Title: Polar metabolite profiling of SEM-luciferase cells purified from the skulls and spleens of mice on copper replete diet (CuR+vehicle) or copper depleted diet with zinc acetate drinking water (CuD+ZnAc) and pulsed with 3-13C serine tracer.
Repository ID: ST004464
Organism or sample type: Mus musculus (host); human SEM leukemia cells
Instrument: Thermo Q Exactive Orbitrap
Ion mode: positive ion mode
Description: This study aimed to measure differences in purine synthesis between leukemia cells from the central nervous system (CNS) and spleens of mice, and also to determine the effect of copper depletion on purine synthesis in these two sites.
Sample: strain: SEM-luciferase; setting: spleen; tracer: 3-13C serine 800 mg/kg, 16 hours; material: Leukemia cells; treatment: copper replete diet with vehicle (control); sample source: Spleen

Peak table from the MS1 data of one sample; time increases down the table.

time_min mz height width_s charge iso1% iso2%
7.60 142.122 1.8e5 121 - - -
7.60 350.289 1.4e5 29 - - -
7.61 86.060 5.7e5 10 - - -
7.61 114.066 5.5e5 21 - - -
7.61 164.090 4.3e5 13 - - -
7.61 268.028 3.2e5 7 - - -
7.61 205.189 3.1e5 29 - - -
7.61 157.073 2.6e5 13 - - -
7.61 150.112 2.4e5 119 - - -
7.61 234.093 2.4e5 9 - - -
7.61 98.984 2.3e5 9 - - -
7.61 236.994 2.3e5 6 - - -
7.61 117.075 2.3e5 11 - - -
7.61 162.075 2.2e5 38 - - -
7.61 294.100 2.0e5 8 - - -
7.61 269.203 2.0e5 50 - - -
7.61 86.096 2.0e5 20 - - -
7.61 196.060 1.8e5 22 - - -
7.61 115.050 1.7e5 28 - - -
7.61 112.095 1.6e5 24 - - -
7.61 597.954 1.5e5 13 - - -
7.61 91.713 1.5e5 11 - - -
7.63 396.373 4.4e5 10 - - -
7.63 432.118 3.4e5 13 - - -
7.63 309.029 2.8e5 22 - - -
7.63 138.091 2.4e5 120 - - -
7.63 443.279 2.1e5 21 - - -
7.63 283.165 2.0e5 32 - - -
7.63 120.044 1.9e5 28 - - -
7.63 150.127 1.7e5 110 - - -
7.63 256.979 1.6e5 8 - - -
7.63 160.096 1.6e5 26 - - -
7.63 261.061 1.3e5 26 - - -
7.65 117.113 5.4e5 8 - - -
7.65 188.175 4.2e5 29 - - -
7.65 723.480 3.3e5 152 - - -
7.65 152.047 2.7e5 127 - - -
7.65 251.179 2.3e5 36 - - -
7.65 413.371 2.2e5 25 - - -
7.65 354.971 2.1e5 98 - - -
7.65 156.101 1.8e5 25 - - -
7.65 343.279 1.7e5 31 - - -
7.65 159.157 1.4e5 25 - - -
7.67 431.359 3.8e5 24 - - -
7.67 117.138 3.7e5 36 - - -
7.67 187.069 3.2e5 15 - - -
7.67 257.989 3.0e5 11 - - -
7.67 708.480 2.6e5 18 - - -
7.67 226.119 2.5e5 16 - - -
7.67 290.259 2.3e5 123 - - -
7.67 581.960 1.9e5 17 - - -
7.67 444.282 1.7e5 22 - - -
7.67 251.118 1.4e5 21 - - -
7.67 290.231 1.3e5 26 - - -
7.67 580.976 1.3e5 8 - - -
7.67 216.084 1.3e5 11 - - -
7.69 666.098 4.6e5 16 - - -
7.69 84.044 3.0e5 25 - - -
7.69 316.149 2.6e5 16 - - -
7.69 283.101 2.0e5 14 - - -
7.69 515.180 1.9e5 8 - - -
7.69 533.354 1.8e5 46 - - -
7.69 388.235 1.7e5 38 - - -
7.69 370.149 1.6e5 22 - - -
7.71 302.232 4.1e5 23 - - -
7.71 676.030 3.2e5 20 - - -
7.71 426.346 3.2e5 23 - - -
7.71 435.194 2.9e5 26 - - -
7.71 129.065 2.6e5 13 - - -
7.71 665.430 1.9e5 36 - - -
7.71 658.475 1.7e5 17 - - -
7.71 386.143 1.5e5 22 - - -
7.71 282.123 1.4e5 24 - - -
7.71 228.227 1.4e5 9 - - -
7.71 522.218 1.4e5 10 - - -
7.71 421.313 1.2e5 9 - - -
7.71 457.294 1.2e5 9 - - -
7.73 75.055 4.2e5 37 - - -
7.73 258.080 3.9e5 16 - - -
7.73 612.137 2.7e5 11 - - -
7.73 736.510 2.2e5 22 1 51 -
7.73 380.318 1.8e5 28 - - -
7.73 258.132 1.6e5 7 - - -
7.73 414.101 1.5e5 33 - - -
7.73 370.312 1.5e5 14 - - -
7.73 489.332 1.4e5 18 - - -
7.73 156.138 1.3e5 21 - - -
7.73 256.221 1.2e5 15 - - -
7.77 296.055 3.6e5 15 - - -
7.77 512.382 1.8e5 9 - - -
7.77 144.157 1.7e5 32 - - -
7.77 459.389 1.6e5 18 - - -
7.77 370.079 1.4e5 13 - - -
7.77 461.180 1.2e5 20 - - -
7.77 283.070 1.2e5 6 - - -
7.77 377.307 1.1e5 12 - - -
7.77 199.143 9.6e4 10 - - -
7.79 75.099 5.7e5 33 - - -
7.79 176.139 4.4e5 21 - - -
7.79 438.196 2.6e5 25 - - -
